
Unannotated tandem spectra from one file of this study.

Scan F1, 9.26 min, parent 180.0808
180.0806 100
